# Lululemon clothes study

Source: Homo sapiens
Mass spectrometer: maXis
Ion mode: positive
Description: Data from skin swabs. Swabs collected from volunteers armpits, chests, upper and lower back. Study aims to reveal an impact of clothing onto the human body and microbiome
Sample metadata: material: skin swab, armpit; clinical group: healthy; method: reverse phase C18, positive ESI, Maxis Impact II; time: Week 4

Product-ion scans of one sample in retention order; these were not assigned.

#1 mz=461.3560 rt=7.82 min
115.1101:100 173.1522:91 81.0307:75 231.1918:39 117.0920:28 369.2665:27 233.1727:24 116.1147:23 185.1356:22 214.1526:22

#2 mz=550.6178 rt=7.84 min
298.3427:100 341.9350:86 537.5067:74 221.0752:72 233.1844:72 527.9918:65 253.1705:63 547.3534:63 263.2309:60 547.8660:60

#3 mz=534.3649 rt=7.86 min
157.1231:100 99.0796:48 81.0317:43 117.0903:41 175.1327:39 215.1664:30 429.2808:23 115.0755:22 158.1289:21 411.2609:20

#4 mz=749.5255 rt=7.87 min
413.4234:100 305.1164:94 251.2069:85 505.3111:76 117.0906:73 633.4739:73 273.0170:70 213.1239:64 243.1201:64 435.3123:64

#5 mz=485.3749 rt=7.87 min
485.3800:100 173.1563:26 117.0920:20 115.1115:18 95.0863:14 89.0620:11 185.1426:10 274.9948:10 118.0948:10 174.1515:10

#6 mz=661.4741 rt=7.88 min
175.1352:100 389.2506:100 137.1015:81 447.2877:81 503.4592:79 193.1976:72 302.7104:67 658.9159:67 81.0312:65 541.4112:60

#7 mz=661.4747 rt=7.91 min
495.3412:100 179.1062:72 387.2356:70 505.3311:68 273.1910:64 135.0570:60 629.4145:54 546.8223:50 115.0735:48 445.2820:48

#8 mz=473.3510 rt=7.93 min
117.0910:100 175.1317:96 115.1109:77 173.1531:49 233.1748:41 291.2180:23 115.0758:15 118.0957:11 292.2243:9 309.2338:8

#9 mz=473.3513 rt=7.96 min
117.0914:100 175.1324:53 115.1115:49 233.1747:34 173.1541:32 291.2154:23 115.0750:11 174.1561:9 173.1199:8 176.1357:7

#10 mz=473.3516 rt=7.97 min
117.0908:100 175.1331:64 115.1121:63 233.1750:45 173.1530:32 115.0759:26 291.2173:19 101.0969:13 99.0801:11 231.1937:9

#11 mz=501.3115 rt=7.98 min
115.1107:100 501.3160:84 307.1031:73 365.1497:69 247.0509:65 499.3594:57 249.0540:56 499.3114:52 289.0934:48 183.0751:47

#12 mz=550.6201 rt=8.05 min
550.6273:100 175.1340:28 99.0801:21 117.0905:16 157.1196:15 537.9805:13 203.1151:12 527.9922:12 529.4759:11 333.8344:9

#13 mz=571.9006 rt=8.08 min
571.9049:100 291.2144:62 430.2924:58 157.1228:53 227.1363:53 215.1653:52 243.1543:45 233.1737:42 281.1183:40 381.2557:40

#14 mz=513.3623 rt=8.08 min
173.1549:100 115.1124:57 81.0307:39 101.0964:32 231.1956:31 429.2854:30 117.0912:29 175.1302:26 233.1740:26 427.3101:21

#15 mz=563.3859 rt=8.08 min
157.1228:100 99.0814:52 429.2852:37 561.4244:34 215.1685:31 233.1738:30 81.0312:27 158.1238:27 206.1434:25 371.2391:23

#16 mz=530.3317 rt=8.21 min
173.1550:100 115.1116:94 174.0758:85 175.1290:81 231.1971:81 289.1382:74 481.2164:74 115.0758:70 530.3337:70 220.9955:68

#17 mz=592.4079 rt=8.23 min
99.0802:100 157.1211:84 117.0896:53 233.1736:47 175.1326:46 524.8621:27 206.1381:27 372.2467:26 291.2140:24 487.3276:22

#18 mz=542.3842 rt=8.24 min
173.1539:100 115.1128:69 175.1320:36 231.1916:36 81.0294:28 233.1732:27 429.2778:22 427.2959:17 249.2042:16 291.2172:16

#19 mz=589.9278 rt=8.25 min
157.1225:100 175.1295:64 99.0808:61 117.0899:57 233.1719:45 429.2780:42 215.1595:41 291.2106:34 234.1769:31 115.0751:26

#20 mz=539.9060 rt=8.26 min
173.1538:100 115.1113:90 117.0907:74 231.1944:45 175.1321:45 233.1759:37 81.0307:19 174.1562:18 289.2394:18 347.2768:15

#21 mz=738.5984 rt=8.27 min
145.1228:100 289.2372:70 433.3495:28 738.6024:25 145.1032:23 290.2451:23 505.3974:22 723.5820:22 146.1239:22 209.0988:22

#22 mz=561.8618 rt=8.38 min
559.3574:100 560.3560:76 173.1505:56 233.1666:55 559.8618:36 191.0221:30 309.0963:28 311.1527:25 423.1850:25 115.1133:25

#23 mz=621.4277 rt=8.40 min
157.1215:100 117.0917:64 99.0799:60 233.1733:53 115.0750:51 215.1658:40 553.3817:36 158.1274:35 291.2129:29 619.4136:29

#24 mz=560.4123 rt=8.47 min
117.0911:100 115.1117:65 173.1535:54 175.1330:48 233.1760:31 291.2171:15 349.2601:12 101.0961:11 176.1356:11 118.0944:11

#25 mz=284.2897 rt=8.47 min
213.8919:100 214.8716:83 240.2314:83 266.2932:78 261.8886:61 266.9143:44

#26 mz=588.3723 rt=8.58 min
588.3785:100 584.9100:80 247.0506:79 175.1297:67 115.1125:66 117.0914:53 367.1438:53 173.1506:51 307.1063:50 233.1750:47

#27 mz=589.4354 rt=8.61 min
115.1106:100 175.1310:88 117.0914:75 173.1521:65 233.1763:47 115.0739:40 587.5515:37 101.0991:35 191.0221:31 587.3229:30

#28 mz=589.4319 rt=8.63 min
117.0901:100 173.1530:68 175.1321:64 233.1741:42 115.1116:37 118.0956:18 231.1950:18 135.1046:17 291.2159:16 176.1363:15

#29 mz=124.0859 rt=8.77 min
124.0875:100 123.0893:18

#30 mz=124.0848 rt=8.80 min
124.0873:100 107.9249:17
